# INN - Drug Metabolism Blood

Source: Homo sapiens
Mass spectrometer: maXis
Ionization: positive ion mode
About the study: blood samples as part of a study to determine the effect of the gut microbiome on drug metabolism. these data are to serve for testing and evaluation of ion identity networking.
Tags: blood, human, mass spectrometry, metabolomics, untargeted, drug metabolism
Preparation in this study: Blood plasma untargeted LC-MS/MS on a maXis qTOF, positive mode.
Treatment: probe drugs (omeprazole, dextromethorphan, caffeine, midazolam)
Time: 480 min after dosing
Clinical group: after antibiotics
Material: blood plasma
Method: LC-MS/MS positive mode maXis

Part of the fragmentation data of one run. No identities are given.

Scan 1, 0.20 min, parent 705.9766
strong (>30%): 644.008
medium (5-30%): 602.021 645.026 705.975

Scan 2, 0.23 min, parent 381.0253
strong (>30%): 203.054 381.025
medium (5-30%): 80.926 80.948 82.945 96.925 106.950 120.006 138.909 182.937 196.866 198.856 199.990 214.866 219.085 228.018 255.034 256.823 269.044 286.302 323.013 335.019 337.034
weak (<5%): 147.024 191.039 198.880 204.027 207.050 221.066 264.859 272.019 314.904 344.972

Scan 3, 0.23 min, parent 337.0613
strong (>30%): 337.061
medium (5-30%): 132.004 172.982 204.025 217.061 279.056
weak (<5%): 80.950 90.980 96.923 145.979 146.019 154.881 155.044 162.985 164.932 174.014 175.046 178.008 182.900 188.964 189.058 203.078 217.126 219.024 220.069 221.066 222.058 233.008 233.053 233.968 234.977 238.931 244.876 247.071 249.057 277.030

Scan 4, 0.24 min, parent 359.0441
strong (>30%): 359.044
medium (5-30%): 199.993 269.049 301.034
weak (<5%): 96.923 112.896 132.002 146.021 160.036 174.014 179.080 189.063 202.011 204.025 226.004 230.812 237.021 255.036 257.047 270.058 283.028 287.056 290.081 290.873 302.038 313.041 314.047 315.052 315.151

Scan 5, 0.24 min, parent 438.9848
strong (>30%): 403.010
medium (5-30%): 381.017 396.997 404.010
weak (<5%): 80.949 390.980 398.993

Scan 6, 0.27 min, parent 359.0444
strong (>30%): 359.044
medium (5-30%): 199.993 255.033 269.049 301.037
weak (<5%): 132.005 138.052 146.022 204.027 205.026 218.004 256.967 257.047 287.057 298.814 302.834 313.034 315.054 316.062 357.045

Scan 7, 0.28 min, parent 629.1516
strong (>30%): 337.062
medium (5-30%): 315.080 338.065 629.152

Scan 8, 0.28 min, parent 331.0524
strong (>30%): 331.052
medium (5-30%): 203.054 207.044 225.056 243.063 269.045 287.054 305.063 306.073
weak (<5%): 121.992 124.014 143.030 149.071 156.053 161.042 165.031 168.913 169.027 169.092 181.030 181.067 186.993 199.084 208.046 211.066 217.046 217.087 219.071 227.030 243.004 244.021 244.063 288.056 289.155 310.070 311.383

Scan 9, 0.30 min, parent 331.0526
strong (>30%): 331.053
medium (5-30%): 199.074 225.054 243.068 261.078 269.051 287.057 305.069
weak (<5%): 116.111 135.006 150.974 151.014 154.027 155.022 162.952 164.023 166.004 168.111 174.048 183.035 194.024 195.049 200.080 201.047 207.043 211.996 241.052 243.010 243.245 244.070 244.979 259.060 287.121 288.061 288.148 302.908

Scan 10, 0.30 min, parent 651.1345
strong (>30%): 315.081 359.044 651.135
medium (5-30%): 316.082 360.047

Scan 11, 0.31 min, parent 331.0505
strong (>30%): 331.054
medium (5-30%): 146.013 183.041 207.044 211.074 225.058 227.041 243.064 261.078 269.043 287.056 305.067
weak (<5%): 123.090 128.004 135.006 135.024 154.023 156.037 162.050 164.932 165.012 168.034 173.042 179.044 189.055 197.902 199.050 211.105 234.127 234.983 244.080 253.136 271.014 280.109 287.116 288.062

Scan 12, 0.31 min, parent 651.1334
strong (>30%): 315.081 359.045
medium (5-30%): 269.052 316.084 360.048 651.132

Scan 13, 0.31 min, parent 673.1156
strong (>30%): 315.079 337.059 673.115
medium (5-30%): 338.066 359.047 381.026
weak (<5%): 203.079 216.011 235.055 316.083 317.969 339.066 353.011 353.048 369.993 375.020 376.008 378.999 380.985 382.031 384.062 396.995 418.979 429.004 439.000 440.963 448.937 492.058 501.508 529.112 565.018 586.274 639.002 653.111 670.111 671.075

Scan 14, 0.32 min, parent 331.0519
strong (>30%): 331.051
medium (5-30%): 261.079 287.055 305.067
weak (<5%): 104.055 128.006 140.031 142.024 154.004 164.934 168.037 168.118 176.005 181.062 193.010 199.078 201.054 207.042 211.070 211.096 214.037 215.068 223.042 225.056 243.068 246.059 251.037 252.046 259.060 262.079 269.044 270.014 270.049 286.718 312.128 323.019

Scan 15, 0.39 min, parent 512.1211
strong (>30%): 331.044 337.058 381.019
medium (5-30%): 86.098 164.006 164.928 165.099 180.963 183.041 192.042 235.062 255.036 261.079 269.039 273.959 286.126 287.056 292.032 305.067 317.061 318.957 332.044 332.063 344.924 349.057 350.057 353.043 361.013 368.000 375.015 509.053
weak (<5%): 236.998 333.053

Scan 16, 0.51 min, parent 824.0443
strong (>30%): 644.017
medium (5-30%): 203.053 331.065 431.011 455.953 489.833 582.883 647.026 647.255 652.870 666.881 667.114 695.085 712.053 720.976 731.016
weak (<5%): 621.757 690.062 695.148 705.031

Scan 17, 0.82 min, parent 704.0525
strong (>30%): 644.012
medium (5-30%): 191.965 460.984 557.835 581.340 584.897 645.009
weak (<5%): 530.803 559.005 561.825 602.013 644.872

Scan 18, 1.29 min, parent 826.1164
strong (>30%): 188.070 205.096 622.028
medium (5-30%): 146.059 203.051 204.055 206.098 370.953 622.969 623.048 623.878 624.016 644.021 647.662 687.758
weak (<5%): 540.018 580.872 624.901 720.092 758.936

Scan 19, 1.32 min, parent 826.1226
strong (>30%): 622.029
medium (5-30%): 188.073 189.074 205.099 206.104 249.059 621.359 623.031 700.561
weak (<5%): 202.053 539.999 621.885

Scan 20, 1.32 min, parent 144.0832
strong (>30%): 144.081
medium (5-30%): 84.964 118.065 125.990

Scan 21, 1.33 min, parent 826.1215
strong (>30%): 205.099 622.029
medium (5-30%): 188.072 206.101 623.029 624.032
weak (<5%): 143.076 189.082 331.960

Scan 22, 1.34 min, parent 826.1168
strong (>30%): 622.029
medium (5-30%): 188.072 205.100 623.039
weak (<5%): 624.042

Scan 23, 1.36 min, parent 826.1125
strong (>30%): 205.098 622.031
medium (5-30%): 188.069 623.043
weak (<5%): 206.098 624.051

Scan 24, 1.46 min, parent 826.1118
strong (>30%): 622.030
medium (5-30%): 188.071 205.099 623.032 624.032 644.011

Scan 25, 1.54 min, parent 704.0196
strong (>30%): 644.011
medium (5-30%): 83.021 645.012
weak (<5%): 161.016 537.831 612.739

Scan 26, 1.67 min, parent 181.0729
strong (>30%): 181.076
medium (5-30%): 97.968 131.972 139.964 141.959 142.064 144.996

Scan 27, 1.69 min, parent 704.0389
strong (>30%): 644.013
medium (5-30%): 83.019 175.039 563.219 645.007
weak (<5%): 570.967

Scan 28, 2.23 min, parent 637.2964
strong (>30%): 258.186 637.298
medium (5-30%): 259.198 260.190 318.067 330.150 382.997 391.027 394.869 410.790 410.992 431.530 432.974 434.230 443.844 454.810 505.109 515.850 516.814 532.041 548.481 552.946 559.529 564.100 592.068 593.112 602.043
weak (<5%): 182.049 533.824

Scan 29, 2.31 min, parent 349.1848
strong (>30%): 349.184
medium (5-30%): 90.977 171.105 181.015 228.995 232.991 262.988 314.135 320.945 325.996 333.895
weak (<5%): 304.907

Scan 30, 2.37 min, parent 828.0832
strong (>30%): 828.080
medium (5-30%): 106.053 129.105 171.077 185.096 186.076 213.089 217.082 226.119 240.134 244.133 337.162 525.281 538.178 585.251 601.289 624.644 628.382 634.797 644.010 667.345 721.318 740.869 749.391 753.864 770.153 770.186 771.599 773.914 810.900 811.961 814.420 825.417 825.751

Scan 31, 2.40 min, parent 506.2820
strong (>30%): 506.284
medium (5-30%): 114.937 129.103 146.064 147.077 148.083 159.091 175.123 177.125 216.131 229.094 288.207 321.166 333.110 352.191 387.205 402.297 437.936 445.918 459.246 462.773 463.775 464.923 473.740 480.028 482.273 488.322 490.333 495.769 497.523 501.519 501.774 504.748

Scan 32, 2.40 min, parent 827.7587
strong (>30%): 87.059 172.111 175.040 187.070 197.129 211.133 214.097 226.121 241.104 273.107 276.983 308.194 326.174 475.251 486.287 515.221 535.975 543.271 587.250 662.662 686.783 711.083 721.435 767.405 769.384 773.776 789.623 793.377 798.155 808.507 813.377 817.447 820.214 821.896 825.873 827.749

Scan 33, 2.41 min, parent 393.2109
strong (>30%): 393.211
weak (<5%): 162.073 182.084 202.243 219.072 220.929 273.134 274.937 275.034 328.954 331.943 332.055 332.966 349.020 349.147 366.415

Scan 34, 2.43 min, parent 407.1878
strong (>30%): 407.189
medium (5-30%): 129.097 159.093 174.098 175.035 175.119 198.088 236.123 259.045 277.213 288.202 289.210 345.209
weak (<5%): 86.098 160.095 176.120 189.073 216.137 225.181 225.880 287.957 323.224 327.848 333.000 341.233 349.190 362.920 386.895 392.201 401.287

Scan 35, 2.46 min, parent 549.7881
strong (>30%): 549.788
medium (5-30%): 110.073 159.089 324.151
weak (<5%): 101.007 111.072 138.069 158.093 175.116 179.089 200.076 235.057 245.030 246.114 264.034 279.102 296.139 297.158 306.119 326.156 327.150 331.195 359.188 375.151 410.113 430.863 453.164 455.180 472.739 473.242 481.241 486.211 503.051 506.568 530.799 537.784

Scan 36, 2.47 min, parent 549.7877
strong (>30%): 549.789
medium (5-30%): 86.098 110.074 132.077 137.064 138.066 158.095 159.073 186.970 204.073 218.921 224.101 271.115 271.181 278.163 296.151 340.118 341.103 358.202 399.186 403.155 428.892 484.993 487.859 510.962
weak (<5%): 143.054 169.076 175.119 220.077 299.102 306.121 314.999 325.156 356.184 514.029 547.235

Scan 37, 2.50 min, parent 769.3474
strong (>30%): 769.355
medium (5-30%): 212.108 231.094 238.083 271.092 274.093 313.083 341.108 388.205 446.248 461.166 494.953 504.237 574.309 602.031 604.284 631.922 632.228 637.829 644.006 645.325 646.337 668.907 676.322 681.697 687.029 705.951 706.792 721.824 731.879 735.885 751.292 751.845 758.436 759.856 764.422

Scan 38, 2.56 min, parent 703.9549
strong (>30%): 644.017
medium (5-30%): 201.125 204.088 274.098 292.103 353.037 438.259 510.287 527.334 626.666 645.010 702.388
weak (<5%): 196.062 325.223 496.955 507.942 538.840 570.818 603.848 621.743 643.941 681.733

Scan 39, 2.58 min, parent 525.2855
strong (>30%): 525.286
medium (5-30%): 248.056 252.927 355.210 414.882 515.136
weak (<5%): 155.116 274.936 292.986 310.976 353.064 442.885 458.276 483.010 523.367

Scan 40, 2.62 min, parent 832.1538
strong (>30%): 211.131
medium (5-30%): 210.119 212.137 273.950 314.913 437.145 440.917 455.228 455.505 456.987 484.908 487.084 495.990 500.967 575.060 575.841 583.982 592.896 597.884 598.073 644.006 682.027 683.984 696.888 698.637 698.803 722.737 738.833 756.878 828.574 829.028
weak (<5%): 358.881 537.315 600.905 667.299 721.798
